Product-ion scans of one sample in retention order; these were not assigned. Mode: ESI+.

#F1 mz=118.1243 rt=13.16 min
strong (>30%): 118.123 118.126 86.096 86.100
medium (5-30%): 86.092 86.106 58.068 101.118 72.086

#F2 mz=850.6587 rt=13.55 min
strong (>30%): 850.657 850.649 850.666
weak (<5%): 174.136

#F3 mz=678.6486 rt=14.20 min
strong (>30%): 678.652
medium (5-30%): 59.061 512.337
weak (<5%): 575.122 617.083

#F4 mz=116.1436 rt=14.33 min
strong (>30%): 116.144
medium (5-30%): 74.098
weak (<5%): 72.081

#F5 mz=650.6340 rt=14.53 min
strong (>30%): 650.632 632.616 632.627 632.605 632.648
medium (5-30%): 614.618 632.673 630.663 265.274

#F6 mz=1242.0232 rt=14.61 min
strong (>30%): 1242.497 1242.512 1242.019 1242.009 1241.994 1242.034 1242.522 1242.467
medium (5-30%): 1241.934 1241.974 1242.442 1242.084

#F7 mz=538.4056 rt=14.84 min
strong (>30%): 538.398 538.407
medium (5-30%): 505.102 521.133 281.044 417.040 521.127 223.080

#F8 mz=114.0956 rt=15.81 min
strong (>30%): 114.093
medium (5-30%): 55.061 69.074
weak (<5%): 55.035 59.073 69.036 69.082 72.043 79.063 85.939 96.079

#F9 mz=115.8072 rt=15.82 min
strong (>30%): 74.098
weak (<5%): 72.083

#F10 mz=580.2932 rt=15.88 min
strong (>30%): 301.138 580.296 302.139 301.143 302.154 302.144
medium (5-30%): 302.134

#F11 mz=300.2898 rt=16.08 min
strong (>30%): 283.177 283.173 283.182 283.168
medium (5-30%): 133.087 300.290 89.062 133.080 242.042 265.207

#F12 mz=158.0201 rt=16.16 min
strong (>30%): 98.977 98.974 98.980 158.019 98.970
medium (5-30%): 97.990 140.113

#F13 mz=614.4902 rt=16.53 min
strong (>30%): 614.482 614.489
medium (5-30%): 614.499 570.250 579.539 612.613

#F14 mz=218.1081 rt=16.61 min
strong (>30%): 158.011 158.008 158.017
medium (5-30%): 218.111 98.974 158.033 159.011

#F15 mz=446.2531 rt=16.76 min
strong (>30%): 446.249 446.258
medium (5-30%): 59.062 430.087 59.070

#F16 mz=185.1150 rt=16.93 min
strong (>30%): 185.115
medium (5-30%): 84.080 84.084 126.091 142.970 124.971 142.965

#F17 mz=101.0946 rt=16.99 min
strong (>30%): 101.094 59.051 59.059 83.084
medium (5-30%): 55.057 56.061 60.050 83.092

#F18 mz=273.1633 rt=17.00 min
strong (>30%): 273.167 273.162
medium (5-30%): 215.004 215.011 215.000 171.094 214.996

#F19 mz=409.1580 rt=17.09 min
strong (>30%): 409.161 409.155
medium (5-30%): 244.954 327.024 351.162 392.316

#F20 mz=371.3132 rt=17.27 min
strong (>30%): 355.065 355.073 355.060 355.079 355.087 266.996 371.309

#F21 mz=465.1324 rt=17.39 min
strong (>30%): 465.136 301.143 405.221 181.021 407.234 448.120
medium (5-30%): 186.994 405.002

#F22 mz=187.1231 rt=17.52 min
strong (>30%): 187.120 187.124 169.969 169.964 104.989 104.993
medium (5-30%): 88.022 127.957 127.954

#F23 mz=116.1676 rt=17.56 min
strong (>30%): 74.098
weak (<5%): 72.081 72.086

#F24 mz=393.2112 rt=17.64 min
strong (>30%): 393.211 393.206
medium (5-30%): 150.029 149.023 150.023 151.027 168.031

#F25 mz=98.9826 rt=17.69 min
strong (>30%): 98.982 54.987 54.991 58.076 58.065
medium (5-30%): 57.069 58.028 58.070 62.969 80.978

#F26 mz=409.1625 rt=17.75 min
strong (>30%): 409.164
medium (5-30%): 351.178 392.291 167.032

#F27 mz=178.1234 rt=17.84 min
strong (>30%): 178.120 178.126
medium (5-30%): 119.048 162.001 162.006 163.004 163.009
weak (<5%): 58.071 59.053 91.061 120.981 149.022

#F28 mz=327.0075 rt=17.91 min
strong (>30%): 327.006 251.002 250.995
medium (5-30%): 174.989 98.981

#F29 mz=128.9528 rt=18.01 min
strong (>30%): 128.953
medium (5-30%): 87.055 87.059
weak (<5%): 84.966 87.090 112.074 56.907 59.065

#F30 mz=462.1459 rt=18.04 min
strong (>30%): 445.119 462.142 445.110 445.128 445.104 445.134 429.080 429.095
medium (5-30%): 429.086 445.143 341.011 445.095

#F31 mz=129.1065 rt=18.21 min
strong (>30%): 129.109 87.052 84.079 84.082 84.964
medium (5-30%): 58.043 58.066 71.097 84.961

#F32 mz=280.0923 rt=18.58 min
strong (>30%): 150.025 149.025 149.020 150.022 206.089 206.083 206.093 149.016
medium (5-30%): 280.090 205.087

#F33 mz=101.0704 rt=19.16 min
strong (>30%): 59.064 101.070 59.059 59.072 101.067 82.995
medium (5-30%): 57.047 60.043 60.053 60.060 68.045 73.026

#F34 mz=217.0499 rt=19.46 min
strong (>30%): 158.014 158.010 217.049 217.053
medium (5-30%): 98.974 158.023 98.977 111.114 129.130 174.940 69.055

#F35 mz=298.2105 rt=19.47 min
strong (>30%): 266.255 256.959 248.247 266.265 196.138 239.138
medium (5-30%): 71.082 280.199 281.148

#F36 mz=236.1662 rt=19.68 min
strong (>30%): 236.169 236.165
medium (5-30%): 194.091 194.917 104.075 113.057 158.012 218.155 219.118

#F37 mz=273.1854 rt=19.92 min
strong (>30%): 273.182 214.949
medium (5-30%): 55.055

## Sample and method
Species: Homo sapiens
Preparation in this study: Plasma lipid extraction; UPLC (ACQUITY H-Class) coupled to TripleTOF 5600 mass spectrometer.
Sample: material: plasma
Title: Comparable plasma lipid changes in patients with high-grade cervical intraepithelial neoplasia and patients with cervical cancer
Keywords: Cervical cancer, Lipid metabolism
